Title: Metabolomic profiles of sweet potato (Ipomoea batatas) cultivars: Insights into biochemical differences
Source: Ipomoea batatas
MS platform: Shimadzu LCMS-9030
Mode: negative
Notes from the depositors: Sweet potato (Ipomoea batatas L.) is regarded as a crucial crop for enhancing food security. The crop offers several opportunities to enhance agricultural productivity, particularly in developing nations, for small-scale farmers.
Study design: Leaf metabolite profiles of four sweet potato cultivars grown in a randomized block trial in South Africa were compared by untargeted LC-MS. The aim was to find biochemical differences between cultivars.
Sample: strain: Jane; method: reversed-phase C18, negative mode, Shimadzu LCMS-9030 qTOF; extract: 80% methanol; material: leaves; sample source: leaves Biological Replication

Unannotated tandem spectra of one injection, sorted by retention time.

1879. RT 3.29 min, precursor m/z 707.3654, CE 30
173.0453 <0.392> 179.0346 <0.267>
191.0559 <1.000> 353.0879 <0.681>

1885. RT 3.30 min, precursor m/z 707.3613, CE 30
135.0449 <0.047> 173.0450 <0.412>
179.0348 <0.282> 191.0559 <1.000>
353.0881 <0.635> 353.2008 <0.042>

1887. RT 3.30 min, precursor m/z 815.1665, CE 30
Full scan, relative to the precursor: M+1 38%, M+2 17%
375.0700 <0.076> 417.0803 <1.000>
461.0680 <0.120>

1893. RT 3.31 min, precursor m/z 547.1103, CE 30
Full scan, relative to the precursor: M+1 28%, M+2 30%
207.0485 <0.146> 207.0558 <0.093>
229.0153 <0.272> 295.0546 <0.061>
295.0637 <0.145> 339.0512 <1.000>

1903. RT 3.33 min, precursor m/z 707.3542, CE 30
135.0447 <0.045> 173.0452 <0.403>
179.0348 <0.279> 191.0560 <1.000>
353.0883 <0.614>

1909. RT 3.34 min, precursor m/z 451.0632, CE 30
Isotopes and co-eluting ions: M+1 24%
173.0439 <0.168> 191.0559 <1.000>

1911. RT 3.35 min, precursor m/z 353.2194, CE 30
127.0394 <0.042> 135.0446 <0.216>
173.0454 <0.121> 179.0343 <0.076>
191.0560 <1.000>

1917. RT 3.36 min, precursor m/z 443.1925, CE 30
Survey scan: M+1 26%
101.0241 <0.388> 113.0234 <0.410>
119.0340 <0.329> 135.0445 <0.170>
179.0343 <0.201> 191.0581 <0.302>
237.1467 <0.286> 443.1955 <1.000>

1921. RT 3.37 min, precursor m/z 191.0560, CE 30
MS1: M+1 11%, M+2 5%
116.0894 <1.000>

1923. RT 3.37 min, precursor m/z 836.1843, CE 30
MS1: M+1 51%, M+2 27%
248.9872 <0.244> 371.0246 <1.000>
536.7590 <0.127> 563.0885 <0.361>
644.1214 <0.521> 836.1886 <0.297>

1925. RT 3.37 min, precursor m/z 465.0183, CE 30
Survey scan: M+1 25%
167.0193 <0.104> 191.0564 <1.000>
192.9969 <0.480>

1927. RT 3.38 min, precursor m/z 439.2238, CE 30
135.0449 <0.181> 137.0241 <0.042>
155.0348 <0.059> 161.0244 <0.067>
173.0451 <1.000> 179.0349 <0.228>
191.0560 <0.273> 233.0662 <0.129>

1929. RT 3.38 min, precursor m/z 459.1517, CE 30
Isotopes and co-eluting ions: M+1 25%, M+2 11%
133.0278 <0.087> 135.0436 <0.132>
161.0243 <1.000> 179.0361 <0.203>
459.1544 <0.158>

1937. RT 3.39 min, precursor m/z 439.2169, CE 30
135.0448 <0.219> 161.0246 <0.076>
173.0453 <1.000> 179.0350 <0.229>
191.0560 <0.260> 233.0667 <0.175>

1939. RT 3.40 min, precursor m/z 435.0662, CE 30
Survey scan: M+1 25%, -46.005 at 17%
191.0553 <1.000> 241.0015 <0.168>

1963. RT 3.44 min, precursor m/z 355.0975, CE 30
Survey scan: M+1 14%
160.0156 <0.792> 175.0418 <0.453>
191.0567 <0.660> 192.0590 <0.369>
193.0596 <1.000>

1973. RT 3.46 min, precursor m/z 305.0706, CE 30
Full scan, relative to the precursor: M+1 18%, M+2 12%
225.1124 <1.000>

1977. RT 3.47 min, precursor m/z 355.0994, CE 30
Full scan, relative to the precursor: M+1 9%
135.0447 <0.243> 160.0159 <1.000>
160.9790 <0.153> 161.0248 <0.124>
175.0394 <0.868> 191.0554 <0.436>
192.0603 <0.334> 193.0618 <0.641>
263.9360 <0.076>

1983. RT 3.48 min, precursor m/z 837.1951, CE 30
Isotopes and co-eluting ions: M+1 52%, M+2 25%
305.0706 <1.000> 371.0195 <0.083>
837.1904 <0.091>

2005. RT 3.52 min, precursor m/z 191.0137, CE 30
109.0292 <1.000>

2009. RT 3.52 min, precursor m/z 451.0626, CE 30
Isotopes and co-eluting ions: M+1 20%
191.0557 <1.000>

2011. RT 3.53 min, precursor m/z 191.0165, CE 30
108.0209 <1.000>

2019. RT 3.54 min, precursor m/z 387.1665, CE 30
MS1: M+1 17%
163.1131 <1.000>

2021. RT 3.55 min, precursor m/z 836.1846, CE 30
191.0562 <0.094> 248.9859 <0.109>
272.0853 <0.057> 327.0338 <0.272>
371.0238 <1.000> 563.0888 <0.323>
644.1165 <0.191> 836.1862 <0.330>

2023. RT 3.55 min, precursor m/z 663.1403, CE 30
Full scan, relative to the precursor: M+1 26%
305.0704 <1.000> 305.1064 <0.220>
305.1855 <0.072>

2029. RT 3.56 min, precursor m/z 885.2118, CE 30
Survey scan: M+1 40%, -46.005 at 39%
269.0811 <0.053> 313.0734 <0.101>
339.0510 <0.651> 353.0888 <0.077>
357.0612 <0.080> 369.0835 <0.298>
527.0526 <0.051> 531.1151 <1.000>
705.1633 <0.043> 885.2034 <0.059>

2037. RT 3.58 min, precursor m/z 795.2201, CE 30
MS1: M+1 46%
191.0551 <0.043> 263.0952 <1.000>
339.0512 <0.588> 531.1156 <0.516>
795.2156 <0.071>

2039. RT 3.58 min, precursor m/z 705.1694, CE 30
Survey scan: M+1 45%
191.0552 <0.170> 295.0639 <0.056>
319.0857 <0.053> 321.0416 <0.127>
339.0510 <0.548> 353.0895 <0.080>
513.1049 <1.000>

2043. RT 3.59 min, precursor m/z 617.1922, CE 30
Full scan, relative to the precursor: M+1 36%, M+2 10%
173.0443 <0.040> 263.0960 <1.000>
263.1953 <0.044> 295.0592 <0.042>
339.0525 <0.233>

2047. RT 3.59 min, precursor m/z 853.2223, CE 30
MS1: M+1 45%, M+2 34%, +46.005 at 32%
321.1009 <1.000> 339.0523 <0.162>
531.1164 <0.270>

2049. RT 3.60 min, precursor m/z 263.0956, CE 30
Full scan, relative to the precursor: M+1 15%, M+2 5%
100.8875 <1.000> 222.7971 <0.768>

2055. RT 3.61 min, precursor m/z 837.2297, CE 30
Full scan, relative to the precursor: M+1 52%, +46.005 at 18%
305.0701 <0.971> 305.1062 <1.000>
339.0515 <0.225> 531.1137 <0.432>
837.2286 <0.164>

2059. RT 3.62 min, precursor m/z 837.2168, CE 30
305.0701 <0.911> 305.1068 <1.000>
339.0514 <0.262> 531.1158 <0.464>

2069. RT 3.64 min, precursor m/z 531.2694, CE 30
109.0288 <0.046> 147.0445 <0.066>
159.0448 <0.069> 185.0248 <0.076>
191.0560 <0.421> 207.0511 <0.070>
229.0141 <0.453> 267.0663 <0.106>
269.0822 <0.138> 277.0506 <0.141>
293.0449 <0.047> 295.0613 <0.426>
339.0511 <1.000>

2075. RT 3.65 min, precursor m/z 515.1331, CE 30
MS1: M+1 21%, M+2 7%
133.0300 <0.048> 135.0450 <0.141>
145.0281 <0.043> 161.0246 <1.000>
173.0467 <0.175> 179.0356 <0.312>
191.0556 <0.281> 281.0443 <0.076>
297.0759 <0.091> 323.0569 <0.079>
323.0776 <0.055> 341.0683 <0.058>
471.1523 <0.136>

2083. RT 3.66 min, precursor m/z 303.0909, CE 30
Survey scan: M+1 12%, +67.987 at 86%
242.3663 <0.369> 303.0893 <1.000>

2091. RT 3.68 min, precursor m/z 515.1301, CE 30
133.0289 <0.088> 135.0448 <0.107>
161.0240 <1.000> 173.0440 <0.184>
179.0350 <0.258> 191.0559 <0.421>
281.0453 <0.103> 297.0758 <0.103>
323.0560 <0.130> 341.0671 <0.125>
471.1506 <0.207>

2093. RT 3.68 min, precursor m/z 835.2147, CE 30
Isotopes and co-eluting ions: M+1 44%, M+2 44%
303.0912 <1.000> 339.0529 <0.079>
531.1146 <0.138>

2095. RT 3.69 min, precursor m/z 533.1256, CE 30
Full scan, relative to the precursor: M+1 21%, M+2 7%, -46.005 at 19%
135.0448 <0.845> 155.0339 <0.131>
161.0238 <0.113> 173.0450 <1.000>
179.0344 <0.636> 191.0558 <0.908>
192.0589 <0.148> 207.0489 <0.206>
208.0549 <0.313> 209.0540 <0.300>
229.0124 <0.218> 230.0167 <0.158>
231.0188 <0.141> 295.0626 <0.145>
296.0650 <0.166> 297.0668 <0.278>
335.0780 <0.114> 339.0515 <0.256>
340.0536 <0.307> 341.0584 <0.715>
353.0884 <0.342> 371.0955 <0.338>

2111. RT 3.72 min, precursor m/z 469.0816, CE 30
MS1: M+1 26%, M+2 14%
133.0313 <0.043> 133.0501 <0.144>
134.0372 <0.479> 149.0604 <0.180>
161.0213 <0.051> 173.0444 <0.148>
173.1998 <0.072> 178.0276 <0.437>
193.0506 <1.000> 275.0236 <0.114>

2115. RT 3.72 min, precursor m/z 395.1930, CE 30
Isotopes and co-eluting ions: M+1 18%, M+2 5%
173.0455 <1.000> 187.1330 <0.078>
233.0659 <0.093>

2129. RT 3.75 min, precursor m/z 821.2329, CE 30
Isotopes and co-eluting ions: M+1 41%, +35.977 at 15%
303.0897 <0.137> 304.0890 <0.046>
305.0697 <0.178> 305.1067 <1.000>
353.0903 <0.047> 515.1204 <0.116>

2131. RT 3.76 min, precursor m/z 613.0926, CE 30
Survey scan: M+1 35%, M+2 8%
173.0448 <0.519> 179.0352 <0.130>
191.0555 <0.177> 335.0734 <0.156>
353.0891 <1.000> 515.1193 <0.688>

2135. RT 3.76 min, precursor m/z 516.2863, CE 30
135.0444 <0.287> 136.0477 <0.142>
137.0240 <0.048> 155.0346 <0.101>
161.0237 <0.146> 162.0280 <0.086>
173.0451 <1.000> 174.0486 <0.413>
179.0346 <0.855> 180.0381 <0.461>
191.0559 <0.604> 192.0596 <0.237>
335.0769 <0.060> 336.0808 <0.099>
353.0879 <0.119> 354.0915 <0.237>

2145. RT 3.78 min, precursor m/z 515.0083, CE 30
135.0447 <0.271> 155.0346 <0.087>
161.0241 <0.155> 173.0452 <0.912>
179.0347 <1.000> 191.0559 <0.752>
335.0773 <0.101> 353.0878 <0.246>

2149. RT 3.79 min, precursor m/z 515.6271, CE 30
135.0447 <0.286> 136.0481 <0.087>
155.0348 <0.099> 161.0237 <0.115>
162.0271 <0.052> 173.0455 <0.895>
174.0485 <0.264> 179.0348 <1.000>
180.0383 <0.462> 191.0562 <0.921>
192.0594 <0.299> 335.0789 <0.045>
336.0808 <0.089> 353.0883 <0.139>
354.0918 <0.230>

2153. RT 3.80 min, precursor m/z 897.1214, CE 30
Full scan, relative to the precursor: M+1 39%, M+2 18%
301.0358 <0.767> 380.9926 <1.000>
381.1357 <0.043> 515.1215 <0.296>
516.1212 <0.076>

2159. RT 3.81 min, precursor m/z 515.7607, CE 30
135.0447 <0.270> 136.0480 <0.108>
155.0344 <0.082> 161.0241 <0.137>
162.0275 <0.066> 173.0452 <0.825>
174.0484 <0.312> 179.0346 <0.979>
180.0381 <0.528> 191.0558 <1.000>
192.0595 <0.437> 335.0767 <0.045>
336.0811 <0.091> 353.0882 <0.159>
354.0915 <0.280>

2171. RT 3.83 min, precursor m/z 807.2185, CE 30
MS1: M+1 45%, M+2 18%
291.0910 <1.000> 353.0898 <0.043>
515.1180 <0.114>

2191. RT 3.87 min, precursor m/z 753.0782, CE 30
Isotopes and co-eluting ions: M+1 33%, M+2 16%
301.0355 <1.000> 380.9924 <0.333>
515.1208 <0.086>

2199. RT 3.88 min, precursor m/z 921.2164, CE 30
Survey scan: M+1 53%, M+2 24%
405.0865 <1.000>

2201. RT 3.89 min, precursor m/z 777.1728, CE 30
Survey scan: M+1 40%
405.0869 <1.000> 405.2073 <0.063>

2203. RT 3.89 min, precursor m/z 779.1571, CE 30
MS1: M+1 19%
229.0140 <0.093> 233.0654 <0.087>
263.0590 <0.055> 339.0517 <1.000>
405.0881 <0.516> 406.0898 <0.450>
407.0879 <0.765> 515.1246 <0.148>
516.1200 <0.050> 573.1262 <0.098>

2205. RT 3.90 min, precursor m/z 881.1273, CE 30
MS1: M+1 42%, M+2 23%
285.0406 <0.339> 364.9973 <1.000>
515.1210 <0.070>

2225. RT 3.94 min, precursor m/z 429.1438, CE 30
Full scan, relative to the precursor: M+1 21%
135.0463 <0.082> 187.1350 <0.112>
267.0931 <0.555> 309.1021 <1.000>
339.1104 <0.479> 369.1238 <0.957>
429.1433 <0.409>

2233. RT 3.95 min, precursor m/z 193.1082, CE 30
132.0214 <0.145> 133.0291 <1.000>
134.0370 <0.123> 161.0240 <0.102>

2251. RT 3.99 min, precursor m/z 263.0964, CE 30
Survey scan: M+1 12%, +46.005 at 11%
133.0689 <1.000>

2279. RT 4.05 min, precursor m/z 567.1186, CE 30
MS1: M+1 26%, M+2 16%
161.0252 <0.148> 179.0344 <0.044>
241.0023 <0.173> 323.0776 <0.045>
405.0866 <1.000> 405.1978 <0.042>
487.1609 <0.196>

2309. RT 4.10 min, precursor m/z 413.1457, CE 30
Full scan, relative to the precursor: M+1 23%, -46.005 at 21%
241.0037 <0.574> 256.9965 <1.000>

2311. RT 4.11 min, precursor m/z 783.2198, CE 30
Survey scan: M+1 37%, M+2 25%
163.0761 <0.049> 267.0911 <1.000>

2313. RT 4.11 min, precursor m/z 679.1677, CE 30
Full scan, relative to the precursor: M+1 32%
135.0450 <0.161> 161.0238 <0.123>
173.0456 <0.412> 177.0195 <0.107>
179.0352 <0.540> 191.0549 <0.130>
311.0595 <0.132> 335.0748 <0.130>
343.0844 <0.309> 353.0874 <0.135>
354.0913 <0.074> 355.0934 <0.065>
485.1088 <0.147> 515.1155 <0.062>
517.1346 <1.000> 517.2634 <0.050>
635.2700 <0.254> 647.1444 <0.126>
679.1705 <0.043>

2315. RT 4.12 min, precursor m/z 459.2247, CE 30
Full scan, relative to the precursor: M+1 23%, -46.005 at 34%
135.0418 <0.222> 161.0236 <1.000>
371.2056 <0.451>

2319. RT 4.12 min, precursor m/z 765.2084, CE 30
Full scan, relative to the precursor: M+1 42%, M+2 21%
191.0565 <0.042> 267.0912 <1.000>
523.2193 <0.069> 765.2089 <0.145>
